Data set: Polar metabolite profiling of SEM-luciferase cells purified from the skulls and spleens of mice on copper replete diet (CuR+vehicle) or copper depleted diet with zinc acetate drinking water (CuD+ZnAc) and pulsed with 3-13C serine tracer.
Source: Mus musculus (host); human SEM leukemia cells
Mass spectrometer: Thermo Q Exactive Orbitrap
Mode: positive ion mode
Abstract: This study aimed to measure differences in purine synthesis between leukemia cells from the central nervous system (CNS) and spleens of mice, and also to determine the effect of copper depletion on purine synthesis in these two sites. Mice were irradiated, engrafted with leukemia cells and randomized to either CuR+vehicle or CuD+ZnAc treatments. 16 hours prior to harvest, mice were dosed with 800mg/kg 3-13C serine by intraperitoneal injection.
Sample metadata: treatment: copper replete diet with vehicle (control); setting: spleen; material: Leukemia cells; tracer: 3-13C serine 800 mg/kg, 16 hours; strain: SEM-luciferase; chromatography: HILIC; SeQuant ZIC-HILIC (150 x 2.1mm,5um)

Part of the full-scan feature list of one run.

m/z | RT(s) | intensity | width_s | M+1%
456.891 | 164 | 1.7e5 | 14 | -
216.156 | 165 | 1.7e5 | 15 | -
152.106 | 165 | 1.5e5 | 7 | -
229.150 | 166 | 2.7e5 | 48 | -
438.195 | 166 | 1.9e5 | 20 | -
230.243 | 166 | 1.6e5 | 15 | -
85.076 | 167 | 8.2e5 | 6 | -
900.831 | 167 | 8.1e5 | 11 | 36
910.822 | 167 | 7.1e5 | 11 | 32
126.102 | 167 | 4.2e5 | 10 | -
134.081 | 167 | 3.5e5 | 11 | -
488.859 | 167 | 3.3e5 | 13 | -
474.881 | 167 | 2.8e5 | 13 | -
441.921 | 167 | 2.1e5 | 20 | -
675.643 | 167 | 1.6e5 | 14 | -
475.974 | 168 | 7.3e5 | 18 | -
905.866 | 168 | 6.8e5 | 15 | -
881.849 | 168 | 4.5e5 | 11 | 36
498.849 | 168 | 4.0e5 | 24 | -
505.948 | 168 | 3.3e5 | 18 | -
894.822 | 168 | 3.2e5 | 13 | -
104.070 | 168 | 2.4e5 | 55 | -
442.338 | 168 | 1.6e5 | 13 | -
240.147 | 168 | 1.5e5 | 5 | -
170.092 | 169 | 5.9e5 | 22 | -
144.065 | 169 | 2.4e5 | 28 | -
126.054 | 169 | 1.9e5 | 18 | -
658.475 | 169 | 1.7e5 | 13 | -
333.285 | 169 | 1.7e5 | 11 | -
796.510 | 169 | 1.6e5 | 8 | -
907.864 | 170 | 2.9e5 | 10 | -
461.332 | 170 | 2.5e5 | 31 | -
512.382 | 170 | 1.8e5 | 21 | -
518.223 | 170 | 1.7e5 | 11 | -
243.093 | 172 | 4.3e5 | 44 | -
192.086 | 172 | 4.0e5 | 15 | -
153.065 | 172 | 3.0e5 | 11 | -
160.132 | 172 | 2.9e5 | 16 | -
723.479 | 172 | 2.6e5 | 45 | -
906.868 | 172 | 2.6e5 | 13 | -
222.218 | 172 | 2.4e5 | 13 | -
128.070 | 172 | 2.4e5 | 83 | -
87.175 | 172 | 2.3e5 | 11 | -
458.281 | 172 | 2.3e5 | 25 | -
90.066 | 172 | 2.3e5 | 17 | -
84.620 | 172 | 1.8e5 | 14 | -
102.054 | 173 | 7.5e5 | 16 | -
252.103 | 173 | 5.3e5 | 15 | -
486.975 | 173 | 5.2e5 | 20 | -
207.015 | 173 | 3.5e5 | 56 | -
74.060 | 173 | 2.8e5 | 60 | -
148.096 | 173 | 2.6e5 | 18 | -
815.663 | 173 | 2.3e5 | 29 | -
355.323 | 173 | 2.1e5 | 21 | -
424.340 | 173 | 2.0e5 | 82 | -
752.485 | 173 | 1.9e5 | 18 | -
279.049 | 173 | 1.7e5 | 8 | -
377.244 | 173 | 1.7e5 | 10 | -
87.511 | 173 | 1.6e5 | 14 | -
791.532 | 174 | 2.0e5 | 21 | -
523.921 | 175 | 3.9e5 | 17 | -
400.283 | 175 | 3.2e5 | 79 | -
324.276 | 175 | 2.3e5 | 41 | -
422.297 | 175 | 2.2e5 | 10 | -
244.148 | 175 | 2.2e5 | 40 | -
154.049 | 175 | 2.0e5 | 17 | -
774.603 | 175 | 1.9e5 | 20 | -
812.642 | 175 | 1.9e5 | 11 | -
124.039 | 175 | 1.7e5 | 11 | -
771.537 | 175 | 1.4e5 | 8 | -
849.875 | 176 | 3.6e5 | 13 | -
168.112 | 177 | 4.3e5 | 16 | -
139.050 | 177 | 3.7e5 | 26 | -
141.065 | 177 | 3.1e5 | 38 | -
112.095 | 177 | 2.2e5 | 55 | -
778.541 | 177 | 2.1e5 | 23 | -
384.291 | 177 | 1.9e5 | 32 | -
380.318 | 177 | 1.6e5 | 26 | -
147.076 | 178 | 3.2e5 | 15 | -
209.100 | 178 | 2.6e5 | 29 | -
111.493 | 178 | 2.6e5 | 39 | -
136.086 | 180 | 8.0e5 | 10 | -
154.097 | 180 | 6.6e5 | 10 | -
163.097 | 180 | 5.9e5 | 10 | -
110.071 | 180 | 5.2e5 | 9 | -
179.092 | 180 | 5.1e5 | 10 | -
484.871 | 180 | 4.9e5 | 20 | -
258.072 | 180 | 4.6e5 | 38 | -
175.097 | 180 | 4.5e5 | 13 | -
150.102 | 180 | 4.3e5 | 9 | -
139.086 | 180 | 4.3e5 | 9 | -
156.076 | 180 | 4.1e5 | 5 | -
138.066 | 180 | 4.0e5 | 14 | -
165.113 | 180 | 4.0e5 | 9 | -
126.066 | 180 | 3.6e5 | 9 | -
190.107 | 180 | 3.3e5 | 18 | -
206.101 | 180 | 3.3e5 | 8 | -
139.097 | 180 | 3.3e5 | 10 | -
191.092 | 180 | 3.2e5 | 13 | -
261.123 | 180 | 2.9e5 | 21 | -
165.076 | 180 | 2.9e5 | 11 | -
309.053 | 180 | 2.8e5 | 13 | -
194.103 | 180 | 2.6e5 | 8 | -
164.092 | 180 | 2.4e5 | 8 | -
169.108 | 180 | 2.4e5 | 8 | -
207.122 | 180 | 2.3e5 | 13 | -
445.701 | 180 | 2.3e5 | 30 | -
178.108 | 180 | 2.2e5 | 8 | -
218.100 | 180 | 2.2e5 | 9 | -
176.092 | 180 | 2.1e5 | 9 | -
216.121 | 180 | 2.1e5 | 9 | -
161.081 | 180 | 2.1e5 | 9 | -
297.231 | 180 | 1.6e5 | 63 | -
213.096 | 180 | 1.5e5 | 10 | -
168.011 | 181 | 8.2e5 | 10 | -
240.097 | 181 | 7.6e5 | 15 | -
125.070 | 181 | 6.0e5 | 11 | -
276.171 | 181 | 5.5e5 | 17 | -
368.984 | 181 | 5.0e5 | 10 | -
193.107 | 181 | 4.4e5 | 10 | -
242.279 | 181 | 4.2e5 | 20 | -
125.082 | 181 | 4.1e5 | 10 | -
121.039 | 181 | 4.0e5 | 24 | -
148.086 | 181 | 3.7e5 | 13 | -
319.007 | 181 | 3.7e5 | 17 | -
232.114 | 181 | 3.6e5 | 9 | -
338.020 | 181 | 3.4e5 | 8 | -
428.926 | 181 | 3.2e5 | 38 | -
177.113 | 181 | 3.1e5 | 8 | -
489.331 | 181 | 2.9e5 | 39 | -
128.081 | 181 | 2.9e5 | 9 | -
167.092 | 181 | 2.8e5 | 29 | -
137.070 | 181 | 2.6e5 | 21 | -
264.071 | 181 | 2.5e5 | 17 | -
189.113 | 181 | 2.1e5 | 6 | -
114.066 | 181 | 2.0e5 | 11 | -
141.076 | 181 | 1.9e5 | 8 | -
146.117 | 182 | 2.3e5 | 25 | -
267.076 | 182 | 2.1e5 | 78 | -
700.493 | 183 | 1.6e5 | 11 | -
846.412 | 185 | 1.9e5 | 29 | -
87.398 | 185 | 1.5e5 | 24 | -
396.177 | 186 | 2.5e5 | 84 | -
163.075 | 186 | 2.3e5 | 26 | -
155.106 | 186 | 2.1e5 | 69 | -
450.947 | 186 | 1.7e5 | 17 | -
71.939 | 188 | 6.9e5 | 70 | -
71.938 | 188 | 4.9e5 | 79 | -
412.914 | 188 | 4.3e5 | 30 | -
197.128 | 188 | 4.2e5 | 18 | -
445.994 | 188 | 4.0e5 | 39 | -
72.050 | 188 | 2.9e5 | 68 | -
72.049 | 188 | 2.3e5 | 72 | -
245.059 | 188 | 2.0e5 | 14 | -
330.249 | 188 | 1.6e5 | 8 | -
506.224 | 188 | 1.6e5 | 28 | -
154.049 | 188 | 1.5e5 | 10 | -
271.037 | 188 | 1.4e5 | 17 | -
309.215 | 188 | 1.4e5 | 7 | -
153.065 | 188 | 1.4e5 | 9 | -
445.893 | 188 | 1.3e5 | 8 | -
844.407 | 189 | 7.5e5 | 55 | 62
280.153 | 189 | 2.3e5 | 169 | -
432.254 | 189 | 1.8e5 | 28 | -
658.475 | 189 | 1.5e5 | 54 | -
240.092 | 189 | 1.4e5 | 8 | -
368.405 | 189 | 1.3e5 | 10 | -
491.954 | 190 | 7.1e5 | 109 | -
90.547 | 190 | 4.3e5 | 48 | -
90.546 | 190 | 3.3e5 | 51 | -
830.876 | 190 | 3.1e5 | 55 | -
290.077 | 190 | 2.1e5 | 6 | -
228.228 | 190 | 1.6e5 | 68 | -
447.915 | 190 | 1.5e5 | 13 | -
90.658 | 190 | 1.3e5 | 7 | -
797.556 | 190 | 1.3e5 | 16 | -
124.039 | 190 | 1.2e5 | 15 | -
168.065 | 191 | 3.0e5 | 21 | -
123.080 | 191 | 1.6e5 | 8 | -
766.542 | 191 | 1.6e5 | 9 | -
152.070 | 191 | 1.3e5 | 23 | -
446.003 | 192 | 2.3e5 | 22 | -
213.085 | 192 | 2.1e5 | 29 | -
413.960 | 193 | 5.0e5 | 8 | -
269.203 | 193 | 2.5e5 | 126 | -
267.187 | 193 | 2.5e5 | 111 | -
869.915 | 193 | 2.2e5 | 61 | -
420.296 | 193 | 1.6e5 | 144 | -
122.071 | 194 | 7.8e5 | 7 | -
414.006 | 194 | 4.2e5 | 13 | -
145.096 | 194 | 3.7e5 | 8 | -
172.152 | 194 | 3.0e5 | 99 | -
184.096 | 194 | 2.5e5 | 59 | -
294.106 | 194 | 2.3e5 | 100 | -
95.060 | 194 | 2.3e5 | 38 | -
436.907 | 194 | 2.2e5 | 44 | -
235.003 | 194 | 1.9e5 | 10 | -
159.148 | 194 | 1.8e5 | 26 | -
173.091 | 194 | 1.8e5 | 18 | -
446.200 | 194 | 1.8e5 | 9 | -
